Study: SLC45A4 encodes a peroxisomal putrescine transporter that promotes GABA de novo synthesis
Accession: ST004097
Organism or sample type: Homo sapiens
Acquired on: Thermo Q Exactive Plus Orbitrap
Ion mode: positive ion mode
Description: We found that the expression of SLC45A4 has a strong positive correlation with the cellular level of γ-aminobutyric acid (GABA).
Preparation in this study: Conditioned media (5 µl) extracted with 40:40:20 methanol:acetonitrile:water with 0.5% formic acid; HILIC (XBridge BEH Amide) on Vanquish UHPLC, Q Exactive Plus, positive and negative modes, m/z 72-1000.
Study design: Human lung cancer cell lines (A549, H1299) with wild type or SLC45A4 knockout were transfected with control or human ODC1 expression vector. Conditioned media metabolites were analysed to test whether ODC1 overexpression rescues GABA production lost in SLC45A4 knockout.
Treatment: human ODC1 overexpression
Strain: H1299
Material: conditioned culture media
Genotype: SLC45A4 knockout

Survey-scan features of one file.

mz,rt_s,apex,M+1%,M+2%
167.155,7,4.7e5,-,-
554.906,65,2.1e6,18,4
571.933,65,1.5e6,19,5
537.879,65,5.8e5,18,-
578.906,65,5.0e5,19,-
552.911,65,3.9e5,17,-
569.937,65,2.9e5,19,-
391.285,69,2.9e5,28,-
504.324,71,1.5e6,31,-
393.286,72,1.2e7,23,3
444.333,72,2.9e6,27,4
434.313,72,2.6e6,24,3
680.481,72,2.0e6,47,10
376.260,72,1.8e6,22,-
400.306,72,1.8e6,23,3
421.318,72,9.6e5,24,-
356.280,72,7.3e5,-,-
663.454,72,4.5e5,-,-
398.242,72,4.2e5,-,-
437.194,72,2.8e5,23,-
532.385,72,3.5e6,31,6
488.359,72,3.4e6,28,5
576.411,72,3.3e6,35,7
473.265,72,1.0e6,27,-
432.239,72,1.0e6,27,-
721.507,72,6.2e5,55,16
415.212,72,5.0e5,29,-
620.437,73,2.9e6,37,8
664.463,73,2.3e6,36,9
708.490,73,1.4e6,41,11
360.363,73,1.5e6,27,4
752.516,73,8.9e5,39,-
332.332,74,3.2e6,26,3
796.542,74,4.5e5,-,-
288.290,75,5.8e5,19,-
304.300,75,6.0e5,-,-
313.322,76,3.7e6,19,2
675.441,79,2.9e5,81,-
554.906,80,8.4e6,19,4
571.933,80,6.4e6,20,5
537.879,80,2.2e6,19,5
578.906,80,1.8e6,23,5
552.911,80,1.5e6,17,-
569.938,80,1.2e6,17,-
597.913,80,7.2e5,24,-
614.939,80,6.8e5,19,-
535.884,80,4.1e5,16,-
576.911,80,3.3e5,-,-
697.454,80,3.0e5,69,-
595.935,80,2.9e5,-,-
741.480,80,3.0e5,66,-
719.467,80,2.8e5,82,-
152.203,81,8.7e5,-,-
672.410,81,3.0e5,64,-
650.397,81,3.6e5,28,-
606.370,81,3.5e5,27,-
628.383,81,3.4e5,-,-
694.423,81,2.7e5,59,-
206.078,83,4.3e5,-,-
199.039,84,3.0e5,-,-
152.203,85,2.0e6,8,-
175.002,85,1.1e6,-,-
165.051,85,3.2e6,5,15
222.055,85,1.3e6,9,-
222.005,85,9.8e5,-,-
184.046,85,3.9e5,-,-
166.052,85,3.7e5,13,-
584.357,85,3.3e5,-,-
562.344,85,3.1e5,-,-
540.331,85,2.7e5,-,-
181.029,86,9.9e6,-,-
140.002,86,1.7e6,-,-
151.197,86,7.8e5,-,-
225.072,86,5.2e5,-,-
160.076,86,4.3e5,-,-
146.165,86,1.0e7,8,-
118.087,86,5.9e6,6,-
152.203,86,2.3e6,4,-
176.140,86,7.7e5,8,-
129.139,86,5.6e5,10,-
200.023,87,2.0e6,-,-
241.050,87,1.7e6,10,-
104.993,87,7.3e5,-,-
150.179,87,6.1e5,-,-
176.997,87,4.6e5,-,-
203.223,87,3.5e5,-,-
182.032,88,6.4e5,-,-
194.118,88,3.7e5,-,-
217.105,88,5.4e5,9,-
152.203,89,1.8e6,-,-
173.079,94,4.9e5,-,-
214.988,100,4.2e5,-,-
554.906,105,4.9e7,21,4
571.933,105,4.3e7,20,5
552.911,105,9.3e6,17,-
569.937,105,8.3e6,17,-
595.934,105,2.8e6,21,-
588.959,105,2.0e6,19,5
619.883,105,1.4e6,21,7
550.915,105,6.5e5,16,-
567.942,105,5.6e5,13,-
573.912,105,4.8e5,-,-
540.891,105,4.7e5,20,-
512.896,105,3.2e5,15,-
591.888,105,2.9e5,20,-
577.873,105,2.7e5,-,-
537.879,106,1.3e7,20,5
614.939,106,3.7e6,23,5
597.913,106,3.7e6,20,4
535.884,106,2.5e6,16,-
612.941,106,6.0e5,39,-
478.861,106,4.1e5,20,-
591.938,106,3.9e5,29,-
586.963,106,3.6e5,19,-
578.906,106,1.1e7,22,5
576.911,106,2.0e6,21,-
593.937,106,5.9e5,22,-
574.913,106,4.2e5,28,-
610.932,106,4.2e5,28,-
554.906,113,2.6e7,20,4
571.933,113,1.6e7,21,4
537.879,113,7.9e6,19,4
578.906,113,7.5e6,22,5
552.911,113,5.0e6,16,-
378.249,113,4.2e6,21,3
569.938,113,3.2e6,16,-
361.222,113,2.7e6,20,-
597.913,113,2.2e6,19,5
614.939,113,1.8e6,20,5
576.911,113,1.4e6,21,-
535.884,113,1.4e6,17,-
595.934,113,1.1e6,26,-
588.959,113,6.2e5,-,-
619.883,113,5.3e5,19,-
550.915,113,3.4e5,-,-
593.938,113,2.7e5,-,-
244.094,115,5.2e5,-,-
288.290,115,3.9e5,19,-
227.068,115,3.9e5,-,-
383.204,116,1.1e6,-,-
277.129,116,5.9e5,13,-
251.186,116,5.5e5,14,-
225.052,116,4.4e5,11,-
294.155,116,4.2e5,-,-
274.274,116,3.2e5,20,-
385.091,116,2.6e5,-,-
114.092,117,7.9e5,7,-
242.079,117,5.8e5,-,-
210.170,117,3.1e5,-,-
193.144,117,7.6e5,-,-
117.103,117,3.4e5,-,-
208.170,118,5.3e5,-,-
160.062,118,2.6e5,-,-
219.134,118,4.2e5,-,-
204.052,118,3.1e5,-,-
406.280,118,2.9e5,-,-
263.160,119,5.3e5,12,-
193.002,119,3.8e5,-,-
203.068,119,6.3e5,-,-
307.187,119,3.7e5,-,-
310.202,119,7.9e5,29,-
496.340,119,5.3e5,26,-
244.264,119,4.0e5,17,-
205.147,119,3.3e5,-,-
524.372,119,3.0e5,30,-
230.248,119,2.9e5,-,-
314.181,119,2.7e5,-,-
351.213,119,2.6e5,-,-
309.127,120,1.1e7,16,4
169.134,120,2.7e6,11,-
123.056,120,2.4e6,8,-
130.159,120,1.1e6,8,-
230.079,120,3.7e5,-,-
283.175,120,3.5e5,14,-
156.139,120,2.9e5,-,-
138.092,120,2.7e5,-,-
554.906,120,4.1e6,18,-
195.123,120,3.4e6,9,-
571.933,120,2.3e6,21,-
300.202,120,1.8e6,15,-
239.149,120,1.6e6,11,-
256.176,120,1.6e6,12,-
344.228,120,1.4e6,15,-
537.879,120,1.2e6,-,-
578.906,120,1.1e6,21,-
388.254,120,1.1e6,18,-
432.281,120,8.3e5,20,-
552.911,120,7.5e5,-,-
476.307,120,7.4e5,20,-
367.180,120,6.8e5,16,-
520.334,120,6.5e5,24,-
564.360,120,5.1e5,27,-
202.084,120,5.0e5,-,-
569.938,120,4.3e5,-,-
608.386,120,4.0e5,25,-
560.328,120,3.9e5,26,-
604.355,120,3.4e5,31,-
516.302,120,3.1e5,22,-
648.381,120,3.1e5,-,-
261.131,120,3.0e5,-,-
472.276,120,2.7e5,20,-
331.109,121,8.0e5,16,-
217.105,121,6.6e5,-,-
212.150,121,6.6e5,9,-
399.250,121,2.7e5,-,-
124.087,121,4.3e5,-,-
173.079,123,5.6e5,8,-
202.180,123,8.0e5,14,-
146.165,125,1.6e6,8,-
222.005,125,2.7e5,-,-
152.203,125,3.1e5,-,-
200.023,129,3.9e5,-,-
241.050,129,3.6e5,-,-
650.396,134,2.7e5,53,-
606.370,134,3.0e5,60,-
628.383,134,2.8e5,67,-
562.344,134,2.9e5,49,-
584.357,134,2.9e5,66,-
170.081,139,6.2e6,9,-
152.071,141,3.6e5,-,-
576.911,148,7.7e5,-,-
571.933,148,1.4e7,20,4
578.906,148,4.0e6,21,5
552.911,148,3.2e6,16,-
569.938,148,2.7e6,17,-
535.884,148,9.1e5,16,-
588.959,148,6.1e5,-,-
591.938,148,5.7e5,31,33
574.912,148,4.9e5,28,-
610.932,148,3.7e5,31,-
550.915,148,3.2e5,-,-
595.934,148,7.5e5,22,-
619.883,148,5.1e5,-,-
554.906,149,1.7e7,20,4
537.879,149,4.6e6,19,-
614.939,149,1.4e6,29,7
598.915,149,3.9e5,21,-
168.066,152,4.8e5,10,-
214.988,156,3.7e5,-,-
597.913,158,1.5e6,-,-
114.067,170,2.8e5,-,-
175.001,178,4.8e5,-,-
210.134,186,2.9e5,-,-
144.041,188,3.2e5,-,-
715.064,194,8.3e5,-,-
713.067,194,1.0e6,-,-
711.070,194,8.8e5,13,-
717.062,194,4.8e5,-,-
709.073,194,4.4e5,13,-
186.062,202,6.4e5,6,-
112.051,202,9.9e5,-,-
204.052,203,3.6e5,-,-
231.063,204,4.9e5,-,-
89.035,206,9.7e5,-,-
137.046,207,2.7e5,-,-
154.073,207,8.9e5,-,-
122.082,207,6.8e5,-,-
205.097,207,6.9e5,13,-
215.126,210,3.7e5,-,-
173.079,211,5.6e5,9,-
591.938,211,4.5e5,33,51
550.915,211,3.6e5,17,-
570.940,211,5.3e5,-,-
574.912,211,3.5e5,29,-
571.933,214,1.6e7,20,5
588.959,214,7.2e5,-,-
166.087,222,4.4e6,-,-
120.081,222,9.7e5,9,-
167.090,223,4.5e5,-,-
214.988,227,3.8e5,-,-
576.911,228,9.7e5,20,-
200.005,232,5.3e5,-,-
240.028,233,2.7e5,-,-
554.906,233,2.1e7,20,4
537.879,233,6.2e6,19,5
578.906,233,5.2e6,-,-
552.911,233,4.0e6,-,-
200.997,233,3.2e6,-,-
569.938,233,3.1e6,-,-
597.913,233,2.2e6,21,-
614.939,233,2.0e6,20,5
535.884,233,1.1e6,-,-
595.933,233,9.4e5,24,-
619.883,233,6.3e5,27,6
139.988,233,3.8e5,-,-
612.942,233,3.7e5,-,-
175.001,233,5.1e5,-,-
202.994,233,4.5e5,-,-
157.975,234,2.9e5,-,-
199.001,234,7.9e6,-,-
104.993,235,4.5e5,-,-
579.909,237,1.1e6,-,-
553.914,237,6.9e5,-,-
419.276,240,9.7e5,21,-
132.102,241,1.4e7,7,-
86.097,241,2.1e6,7,-
88.051,245,6.0e6,-,-
406.280,249,3.3e5,23,-
581.919,249,2.6e5,21,-
540.891,249,3.3e6,16,4
557.917,249,2.4e6,19,5
600.923,249,1.3e6,18,5
583.896,249,1.3e6,17,5
564.891,249,8.9e5,19,6
523.863,249,6.7e5,14,-
261.110,253,4.1e5,-,-
365.136,254,5.6e5,-,-
104.108,255,4.4e7,5,-
299.111,256,3.9e5,-,-
586.907,257,4.9e5,-,-
538.896,257,4.1e5,-,-
526.875,260,5.9e5,-,-
569.881,260,4.2e5,-,-
75.056,261,1.1e6,-,-
383.204,262,3.2e6,21,-
102.067,262,3.3e5,-,-
543.902,262,4.7e5,-,-
202.084,266,3.7e5,-,-
492.317,266,2.8e5,-,-
146.165,266,1.1e6,7,-
102.128,267,3.3e5,-,-
118.123,268,4.4e5,-,-
314.181,268,3.0e5,-,-
114.103,268,2.9e5,-,-
132.102,270,2.1e7,7,-
86.097,270,4.9e6,6,-
149.060,272,3.6e5,-,-
270.155,273,6.2e5,12,-
239.128,273,3.1e5,14,-
332.150,273,4.5e5,-,-
335.106,273,1.2e7,17,1
253.128,273,2.7e5,-,-
337.103,276,5.9e5,-,-
535.884,276,4.4e5,-,-
576.911,276,3.6e5,21,-
573.936,276,3.1e5,-,-
588.959,276,2.8e5,-,-
554.906,278,8.7e6,19,4
571.933,278,6.8e6,20,-
537.879,278,2.5e6,17,5
578.906,278,1.9e6,23,-
552.911,278,1.6e6,16,-
569.938,278,1.2e6,-,-
597.913,278,7.1e5,-,-
614.939,278,6.4e5,24,-
595.935,278,3.3e5,-,-
419.276,281,6.4e5,-,-
133.032,283,3.3e5,-,-
209.102,283,3.0e5,-,-
231.084,285,5.0e5,9,-
375.099,286,3.6e5,21,-
150.059,286,2.6e6,-,-
353.117,286,2.5e6,17,4
118.087,294,9.3e6,-,-
119.090,295,5.2e5,9,-
176.140,297,6.7e5,-,-
104.108,300,6.9e6,5,-
187.058,309,2.7e5,-,-
215.126,314,3.1e5,-,-
130.159,315,2.8e5,-,-
193.002,315,2.7e5,-,-
182.082,316,2.1e6,10,-
181.994,316,3.8e5,-,-
217.105,321,5.8e5,-,-
152.203,323,8.4e5,4,-
139.988,326,3.5e5,-,-
199.002,326,7.6e6,7,39
165.051,326,1.1e6,-,-
152.203,326,9.3e5,-,-
173.079,326,5.1e5,8,-
104.993,327,4.6e5,-,-
181.029,327,4.3e6,-,-
140.002,327,6.8e5,-,-
222.055,327,5.6e5,11,-
222.005,327,3.9e5,-,-
202.994,328,4.2e5,-,-
157.975,328,2.7e5,-,-
118.087,329,8.4e6,-,-
119.090,330,4.8e5,-,-
158.137,331,3.4e5,-,-
152.203,333,8.6e5,-,-
157.134,335,3.9e6,-,-
122.082,336,2.8e6,5,-
182.032,337,2.8e5,-,-
106.087,338,3.6e5,-,-
208.044,339,2.9e5,-,-
164.113,339,1.8e6,-,-
241.050,340,6.8e5,12,-
176.997,340,3.4e5,-,-
200.023,340,7.6e5,-,-
116.071,341,1.2e7,6,-
176.140,342,1.1e6,-,-
265.112,343,3.8e6,-,-
266.116,344,4.7e5,-,-
122.072,344,4.2e5,-,-
381.110,344,2.8e5,-,-
120.967,345,7.9e5,-,-
94.930,345,1.7e6,-,-
138.939,345,9.9e5,-,-
234.917,345,6.4e5,-,-
